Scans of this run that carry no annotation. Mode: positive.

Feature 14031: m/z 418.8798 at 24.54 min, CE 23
ProductMz: 58.4174 62.2471 66.5801 73.1055 75.2101 118.1212 136.5977
rel. int.: 0.887 0.902 1.000 0.799 0.841 0.898 0.897

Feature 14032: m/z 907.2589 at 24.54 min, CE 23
ProductMz: 108.0283 274.8785 311.9930 366.1784 429.0894 630.0616 765.5111
rel. int.: 0.520 0.497 0.502 0.479 1.000 0.516 0.536

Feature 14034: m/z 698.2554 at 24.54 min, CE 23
ProductMz: 96.9149 144.0827 176.0469 186.8150 211.1254 596.9761
rel. int.: 0.795 1.000 0.864 0.913 0.826 0.890

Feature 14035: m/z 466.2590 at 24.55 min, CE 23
ProductMz: 202.9374 217.1531 287.9791 368.8411
rel. int.: 0.824 0.845 1.000 0.873

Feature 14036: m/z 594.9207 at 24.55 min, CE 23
ProductMz: 105.9662 164.7930 344.9880 352.3166 418.3759
rel. int.: 0.892 0.853 1.000 0.939 0.933

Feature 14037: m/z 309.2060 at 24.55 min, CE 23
ProductMz: 52.9312 82.9051 149.1689 161.0465
rel. int.: 0.909 0.961 0.904 1.000

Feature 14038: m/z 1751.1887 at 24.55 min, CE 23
ProductMz: 152.1724 156.1021 161.9372 207.4755 291.8441 409.0188 600.4167 602.5051 604.4279 702.5142 814.3212
rel. int.: 0.792 0.853 0.803 0.826 1.000 0.858 0.911 0.779 0.893 0.829 0.880

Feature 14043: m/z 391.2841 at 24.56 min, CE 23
ProductMz: 59.8880 120.1362 129.0073 202.0658 262.1775
rel. int.: 0.463 0.523 0.533 1.000 0.634

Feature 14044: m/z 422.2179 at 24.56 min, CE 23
ProductMz: 74.0754 202.0656 227.9939 228.1278 242.9152 258.7613 259.1823 347.3168 365.6794 375.3878
rel. int.: 0.526 1.000 0.597 0.524 0.608 0.551 0.582 0.534 0.578 0.569

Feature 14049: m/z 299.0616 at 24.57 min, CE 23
ProductMz: 54.8612 60.4363 82.1798 83.7250 85.3053 103.6430 208.6859 236.3312
rel. int.: 0.713 0.639 0.831 0.614 0.646 0.609 1.000 0.737

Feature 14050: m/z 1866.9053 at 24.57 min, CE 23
ProductMz: 197.4016 242.2692 290.0099 346.2197 489.1705 813.3633
rel. int.: 0.625 0.617 0.664 0.663 0.639 1.000

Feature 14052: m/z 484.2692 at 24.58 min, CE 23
ProductMz: 52.0739 55.0128 447.9416 484.2732
rel. int.: 0.383 0.463 0.419 1.000

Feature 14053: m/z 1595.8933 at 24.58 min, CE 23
ProductMz: 158.7498 162.3291 168.1046 202.0887 215.9241 224.3881 275.7561 301.4346 421.5173 1399.2599
rel. int.: 0.535 0.496 0.491 1.000 0.463 0.524 0.513 0.494 0.560 0.665

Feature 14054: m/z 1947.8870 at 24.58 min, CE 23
ProductMz: 153.9285 265.6005 267.0631 277.2904 381.7580 514.2805 540.7874 627.2701 685.5314 1598.5923
rel. int.: 0.861 0.942 0.913 1.000 0.815 0.881 0.917 0.854 0.858 0.990

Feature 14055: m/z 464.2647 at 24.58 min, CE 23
ProductMz: 69.9051 79.9390 112.0378 131.9926 177.0064 210.9313 245.1999 251.0228 308.8726 350.7944 369.6909 373.8366 408.9243 448.4403
rel. int.: 0.760 0.736 0.663 0.772 0.688 1.000 0.817 0.782 0.820 0.839 0.861 0.697 0.806 0.875

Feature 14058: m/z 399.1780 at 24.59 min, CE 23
ProductMz: 166.9954 201.0706 254.7356 291.8711 399.1775
rel. int.: 0.023 0.025 0.022 0.021 1.000

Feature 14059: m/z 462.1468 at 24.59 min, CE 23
ProductMz: 88.9031 307.0671 339.1667 415.0562
rel. int.: 0.851 0.948 0.878 1.000

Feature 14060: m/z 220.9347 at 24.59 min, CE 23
ProductMz: 82.8683 90.9767 118.0175
rel. int.: 0.201 1.000 0.198

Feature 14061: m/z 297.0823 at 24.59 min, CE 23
ProductMz: 51.8428 54.7382 81.6111 90.2559 92.1986 98.1424 99.6833 136.5423 142.9040 158.4363 216.0132 221.2913 230.9402
rel. int.: 0.812 0.720 0.829 0.792 1.000 0.678 0.653 0.761 0.708 0.701 0.956 0.740 0.709

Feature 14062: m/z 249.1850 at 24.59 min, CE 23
ProductMz: 54.0785 83.0994 90.9045 249.1853
rel. int.: 0.324 0.443 0.330 1.000

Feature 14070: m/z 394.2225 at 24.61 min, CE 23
ProductMz: 87.8647 106.9310 275.2397
rel. int.: 0.828 1.000 0.851

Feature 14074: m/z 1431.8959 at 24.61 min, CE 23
ProductMz: 382.0679 435.0013 612.8852 655.4633 1187.9879
rel. int.: 0.725 0.725 0.822 0.811 1.000

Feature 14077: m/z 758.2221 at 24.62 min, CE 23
ProductMz: 149.0450 221.0848 225.0434 239.0952 281.0509 295.1023 299.0618 341.0187 355.0695 359.0286 369.1221 415.0363 416.0379 429.0890 460.5468 475.0035 503.1078 758.2232
rel. int.: 0.164 0.225 0.102 0.252 0.374 0.053 1.000 0.126 0.357 0.269 0.058 0.410 0.053 0.854 0.063 0.090 0.639 0.105

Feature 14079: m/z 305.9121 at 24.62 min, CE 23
ProductMz: 55.0424 86.9381 138.0171 138.0268 151.9419 222.8185 236.1967
rel. int.: 0.913 0.927 0.743 0.815 0.826 0.822 1.000

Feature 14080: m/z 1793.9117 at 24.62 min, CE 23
ProductMz: 154.7658 289.1656 301.7817 398.6907 422.7962 766.9753
rel. int.: 0.917 0.920 1.000 0.879 0.896 0.888

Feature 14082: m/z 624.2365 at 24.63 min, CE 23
ProductMz: 70.0208 72.9437 74.9336 132.8866 295.1030 327.0091 349.1701 430.1830
rel. int.: 0.801 0.763 0.841 0.755 1.000 0.882 0.789 0.967

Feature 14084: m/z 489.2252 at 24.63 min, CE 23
ProductMz: 88.1195 109.9521 240.0081 418.9953 489.2240
rel. int.: 0.067 0.062 0.071 0.078 1.000

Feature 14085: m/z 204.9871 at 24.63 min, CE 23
ProductMz: 52.0581 75.9588 99.9411 204.9872
rel. int.: 0.111 0.107 0.141 1.000

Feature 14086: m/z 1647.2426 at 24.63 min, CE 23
ProductMz: 195.7419 279.8689 291.0494 374.0046 502.5984
rel. int.: 0.836 0.894 0.875 1.000 0.880

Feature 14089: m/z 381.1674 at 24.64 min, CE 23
ProductMz: 325.2952 330.4014 346.9174 356.9355 381.1672
rel. int.: 0.072 0.067 0.062 0.069 1.000

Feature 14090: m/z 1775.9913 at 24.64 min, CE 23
ProductMz: 154.2202 154.2361 215.2824 242.6789 267.7030 395.2145 690.6710 728.3665 854.8528 1319.4124 1766.7533
rel. int.: 0.696 0.816 0.693 0.742 0.796 0.693 0.768 1.000 0.771 0.741 0.830

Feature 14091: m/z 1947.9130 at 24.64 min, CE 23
ProductMz: 201.0701 322.4845 411.5061 524.6271 562.9189 734.9634 996.6772 1316.5414 1472.8990
rel. int.: 0.830 0.697 0.897 0.778 0.831 1.000 0.783 0.762 0.800

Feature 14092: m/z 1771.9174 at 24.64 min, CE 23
ProductMz: 155.1101 174.2645 202.0887 220.8432 233.2408 252.3260 698.2543 878.7446 1231.8046 1288.7690 1740.3594
rel. int.: 0.623 0.544 1.000 0.529 0.539 0.653 0.574 0.659 0.705 0.609 0.607

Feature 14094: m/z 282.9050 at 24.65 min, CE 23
ProductMz: 81.9161 83.0178 135.1584 182.1001 241.8232
rel. int.: 0.962 0.995 0.995 1.000 0.984

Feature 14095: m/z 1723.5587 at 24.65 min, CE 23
ProductMz: 152.5796 323.0761 350.1441 528.5743 561.3535
rel. int.: 0.945 0.958 0.802 0.914 1.000

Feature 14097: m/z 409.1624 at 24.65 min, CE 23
ProductMz: 84.8741 109.1225 109.8685 113.0700 148.1205 154.9725 264.2833 286.0360 321.2033 383.8082 409.1621
rel. int.: 0.309 0.310 0.252 0.254 0.276 0.246 0.235 0.258 0.287 0.279 1.000

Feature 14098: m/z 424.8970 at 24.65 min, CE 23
ProductMz: 63.9570 214.8127
rel. int.: 1.000 0.790

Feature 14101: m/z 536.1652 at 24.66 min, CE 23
ProductMz: 59.9264 169.0127 171.8565 281.0518 299.0610 415.0367 503.1059
rel. int.: 0.258 0.246 0.255 0.256 1.000 0.403 0.375

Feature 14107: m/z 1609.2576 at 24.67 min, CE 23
ProductMz: 249.1187 282.5563 595.3153 1466.4321
rel. int.: 0.896 0.883 0.839 1.000

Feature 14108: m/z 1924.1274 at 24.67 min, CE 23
ProductMz: 179.1417 179.2255 188.9310 189.7286 260.9400 356.6573 422.8340 466.4843 481.2406 606.5313 1016.3949 1426.2272
rel. int.: 0.772 0.861 0.870 0.765 0.882 0.731 0.786 0.845 0.806 0.921 1.000 0.874

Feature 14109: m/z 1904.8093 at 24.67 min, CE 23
ProductMz: 230.5252 627.8901 637.5421 845.3466
rel. int.: 0.876 0.987 0.878 1.000

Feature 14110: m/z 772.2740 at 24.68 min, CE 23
ProductMz: 80.9478 107.9668 203.0857 314.6777 645.8170
rel. int.: 0.245 0.225 1.000 0.190 0.199

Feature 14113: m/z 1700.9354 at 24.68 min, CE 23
ProductMz: 248.8809 281.1364 462.8531 493.9138 943.8525 1029.1228 1155.1523 1212.9524 1450.5248 1535.4800
rel. int.: 0.671 0.621 0.656 0.650 0.773 0.739 0.782 0.642 0.772 1.000

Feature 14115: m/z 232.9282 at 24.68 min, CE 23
ProductMz: 60.0794 128.1209
rel. int.: 0.867 1.000

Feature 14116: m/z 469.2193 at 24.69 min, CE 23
ProductMz: 69.9020 119.0245 163.9122 290.7601 469.2199
rel. int.: 0.228 0.239 0.253 0.302 1.000

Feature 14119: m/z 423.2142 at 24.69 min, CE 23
ProductMz: 54.9615 57.0288 149.9971 423.2136
rel. int.: 0.087 0.085 0.077 1.000

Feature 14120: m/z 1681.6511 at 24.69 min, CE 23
ProductMz: 187.3409
rel. int.: 1.000

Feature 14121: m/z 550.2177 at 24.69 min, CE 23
ProductMz: 65.2678 127.3330 259.7779 313.8320
rel. int.: 0.777 0.901 1.000 0.829

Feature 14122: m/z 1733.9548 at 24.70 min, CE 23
ProductMz: 164.1411 187.1414 218.1723 225.4961 438.2953 729.1211 734.3654
rel. int.: 0.783 0.955 0.780 0.779 0.857 0.966 1.000

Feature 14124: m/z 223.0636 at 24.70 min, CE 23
ProductMz: 164.0992 201.0717 223.0635
rel. int.: 0.148 0.146 1.000

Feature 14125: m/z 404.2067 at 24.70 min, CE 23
ProductMz: 119.8978 229.9632 266.7894 380.3338
rel. int.: 0.758 1.000 0.885 0.959

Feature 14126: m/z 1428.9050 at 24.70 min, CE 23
ProductMz: 165.9864 209.2227 317.6747 501.7733 581.4442 607.4352 627.6248 1077.2035 1245.3440
rel. int.: 0.809 0.869 0.817 0.871 0.780 0.791 0.836 1.000 0.887

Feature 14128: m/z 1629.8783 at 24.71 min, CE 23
ProductMz: 174.7626 186.7419 645.9931 744.1257 1581.4020
rel. int.: 0.840 0.952 0.897 0.878 1.000

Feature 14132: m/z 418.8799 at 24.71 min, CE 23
ProductMz: 104.0844 113.0330 171.9490 291.0403 336.0949 342.1563 387.3936 387.8595
rel. int.: 1.000 0.796 0.856 0.816 0.823 0.877 0.890 0.866

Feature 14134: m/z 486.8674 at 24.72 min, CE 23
ProductMz: 52.3647 60.1841 62.5728 94.4938 96.4038 146.2090 164.4869 200.2031 245.6847 465.0241 470.9015
rel. int.: 0.979 0.874 0.997 0.961 0.816 1.000 0.924 0.944 0.945 0.889 0.902

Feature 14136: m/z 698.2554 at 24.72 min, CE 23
ProductMz: 184.1907 222.2372 230.8172 239.0953 262.1118 295.1034 299.0599 369.1211 393.8787 430.1761 572.7719 576.4795 647.4631
rel. int.: 0.482 0.524 0.540 1.000 0.455 0.635 0.574 0.795 0.503 0.595 0.479 0.503 0.544

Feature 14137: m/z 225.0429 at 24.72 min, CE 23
ProductMz: 91.9981 168.1705 181.8381 225.0427
rel. int.: 0.197 0.219 0.194 1.000

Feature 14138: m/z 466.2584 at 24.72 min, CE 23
ProductMz: 52.3764 60.3627 61.2867 61.3327 71.1240 71.4340 80.4779 81.6948 84.5096 87.6904 89.8662 107.3183 134.6222 148.7957 192.3016 204.6199 433.3606
rel. int.: 0.625 0.699 0.804 0.693 0.701 0.608 0.751 0.673 0.646 0.663 1.000 0.682 0.797 0.640 0.797 0.707 0.702

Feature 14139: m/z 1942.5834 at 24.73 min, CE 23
ProductMz: 193.7729 331.5253 598.4509 654.5546 972.2418 1120.4752 1866.0724
rel. int.: 0.877 0.893 0.878 0.925 0.915 1.000 0.976

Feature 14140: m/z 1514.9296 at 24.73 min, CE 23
ProductMz: 181.8819 195.7297 196.1165 267.3976 305.0566 451.0711 466.8230 561.5038 623.8868 686.2031 693.4241 943.5585 1144.5520
rel. int.: 0.715 0.922 0.899 0.834 0.754 0.783 0.796 0.757 0.800 0.785 0.791 0.999 1.000

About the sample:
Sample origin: Homo sapiens
Instrument: Thermo Orbitrap Exploris 240
Preparation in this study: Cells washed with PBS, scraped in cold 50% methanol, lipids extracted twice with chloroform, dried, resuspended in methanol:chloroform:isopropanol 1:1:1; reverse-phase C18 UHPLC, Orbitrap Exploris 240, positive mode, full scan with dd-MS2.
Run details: strain: HFF-hTERT fibroblasts; treatment: HCMV infection (TB40/E-GFP); material: cultured fibroblast cells; time: 48 hours post infection
Project: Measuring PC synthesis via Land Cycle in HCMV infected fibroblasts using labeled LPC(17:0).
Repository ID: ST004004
